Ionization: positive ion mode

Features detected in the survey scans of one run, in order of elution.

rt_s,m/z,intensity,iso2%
112,540.144,7.1e0,-
112,147.049,1.0e2,-
112,666.085,6.1e1,-
113,219.135,3.7e1,-
113,145.053,1.8e1,-
113,102.052,1.0e1,-
114,159.034,4.9e1,-
114,241.160,1.0e2,-
115,170.050,8.5e1,-
115,158.968,3.4e1,-
115,169.015,7.8e1,-
115,142.056,3.3e1,-
115,130.966,2.0e1,-
115,128.954,2.0e1,-
116,128.946,1.1e1,-
116,149.054,7.1e0,-
116,462.259,1.0e2,-
116,121.064,3.2e1,-
117,139.009,1.2e1,-
118,137.068,1.1e2,-
118,588.121,1.1e2,-
118,633.174,4.5e1,-
118,230.155,1.1e1,-
118,158.003,4.1e0,-
119,247.139,3.6e1,-
119,219.139,4.8e1,-
120,229.159,7.8e1,-
121,288.211,4.5e1,-
121,127.035,5.1e0,-
121,153.071,1.9e1,-
121,111.025,1.8e1,-
122,133.112,7.2e1,-
123,137.052,4.1e1,-
123,149.055,1.2e1,-
123,145.059,3.6e0,-
124,260.167,2.0e1,-
125,348.081,2.7e1,-
125,148.070,1.4e1,-
125,156.978,6.1e0,-
126,128.954,3.9e1,-
127,215.076,8.2e0,-
127,276.035,3.0e0,-
127,347.161,1.5e1,-
127,119.059,7.1e0,-
128,422.121,6.9e1,-
128,130.044,9.4e0,-
129,145.049,1.9e1,-
129,104.104,5.1e0,-
130,158.967,6.1e1,-
130,129.052,8.1e0,-
130,499.118,6.1e0,-
130,114.970,9.1e0,-
130,131.963,4.1e0,-
131,113.966,5.0e1,-
131,527.271,9.8e0,-
131,147.064,6.0e0,-
132,569.153,3.3e1,-
132,395.186,7.4e0,-
132,381.129,4.5e0,-
134,152.062,9.1e0,-
134,111.981,8.1e0,-
134,145.943,1.1e1,-
135,161.076,1.1e1,-
135,203.143,8.2e1,-
135,336.142,1.8e1,-
135,155.006,7.6e0,-
136,151.093,3.4e1,-
136,186.967,1.9e1,-
136,206.090,1.3e1,-
136,169.980,9.1e0,-
136,157.047,7.1e0,-
137,115.961,7.8e0,-
137,540.117,1.3e1,-
137,431.203,5.1e0,-
138,132.099,1.2e1,-
138,364.035,9.4e0,-
139,189.132,6.4e1,-
139,136.061,1.0e1,-
140,112.962,1.5e1,-
141,120.079,2.0e1,-
141,163.092,9.1e0,-
141,114.073,1.4e1,-
141,364.133,1.0e1,-
141,102.091,1.0e1,-
141,115.040,5.1e0,-
142,158.969,6.6e1,-
142,215.150,2.8e1,-
142,130.049,9.4e0,-
142,356.146,7.1e0,-
142,182.983,6.6e0,-
142,166.094,2.8e1,-
142,159.965,7.1e0,-
143,357.211,5.1e0,-
144,156.970,8.1e0,-
144,114.975,8.3e0,-
144,156.976,5.1e0,-
145,145.933,1.0e1,-
145,115.967,1.1e1,-
145,488.235,5.1e0,-
145,104.107,4.4e0,-
145,100.512,3.0e0,-
146,158.966,7.8e1,-
146,267.138,7.1e0,-
146,128.954,3.7e1,-
148,130.966,4.7e1,-
148,282.118,1.2e1,-
148,110.019,6.1e0,-
148,111.026,1.8e1,-
148,362.197,1.5e1,-
148,112.009,8.2e0,-
149,171.145,1.3e1,-
149,169.005,5.1e0,-
149,286.184,1.1e2,-
149,116.073,5.6e1,-
150,403.239,7.1e0,-
151,243.987,8.1e0,-
151,459.208,7.2e0,-
152,131.054,1.0e2,-
153,452.173,8.9e1,-
153,130.070,7.1e0,-
154,139.019,1.3e1,-
154,141.966,3.2e1,-
154,746.356,2.2e1,-
155,268.115,1.4e1,-
155,423.123,4.8e0,-
155,158.968,7.5e1,-
155,375.201,2.4e1,-
155,145.937,1.1e1,-
157,128.953,3.1e1,-
157,332.193,2.5e1,-
157,504.225,2.3e1,-
157,130.053,1.0e1,-
157,463.261,5.1e0,-
158,125.061,6.1e0,-
158,143.054,4.1e0,-
158,157.145,2.4e1,-
159,155.037,6.4e1,-
159,110.013,1.4e1,-
159,261.044,7.1e1,-
159,114.077,1.1e1,-
159,177.067,6.1e0,-
160,433.200,4.3e1,-
160,139.028,1.6e1,-
160,114.967,9.1e0,-
160,275.117,5.1e0,-
161,130.968,3.8e1,-
161,490.124,7.1e0,-
161,177.045,4.1e0,-
162,202.117,6.4e1,-
162,184.100,3.4e1,-
162,405.203,2.1e1,-
162,111.983,1.1e1,-
163,116.071,1.2e1,-
163,424.176,8.1e0,-
164,251.076,2.5e1,-
165,448.216,5.1e0,-
166,260.163,6.0e1,-
166,221.062,9.4e0,-
167,254.093,5.3e1,-
167,158.084,3.0e1,-
167,102.100,6.1e0,-
167,140.963,4.1e0,-
168,141.964,3.8e1,-
169,490.208,4.1e0,-
170,203.055,1.6e1,-
170,231.968,2.8e1,-
170,103.043,2.4e1,-
170,155.000,9.6e0,-
170,133.101,6.1e0,-
171,111.021,2.0e1,-
171,130.016,5.1e0,-
173,159.974,8.1e0,-
173,114.963,7.1e0,-
173,110.021,6.1e0,-
173,128.956,5.0e1,-
173,575.289,9.1e0,-
173,515.283,5.1e0,-
173,159.090,3.0e0,-
174,116.077,1.9e1,-
174,345.208,6.1e0,-
175,229.158,3.6e1,-
176,342.215,4.8e1,-
176,357.214,1.4e1,-
176,130.972,4.5e1,-
176,328.223,3.0e1,-
176,359.245,3.0e1,-
177,139.027,9.1e0,-
177,229.167,4.7e1,-
177,332.212,2.3e1,-
178,130.068,4.9e1,-
180,111.979,1.5e1,-
180,156.969,5.4e0,-
181,115.959,6.5e0,-
182,114.078,1.6e1,-
182,424.186,7.1e0,-
182,101.054,4.8e0,-
182,136.067,1.7e1,-
183,149.044,6.1e0,-
183,117.964,5.3e0,-
183,159.965,4.1e0,-
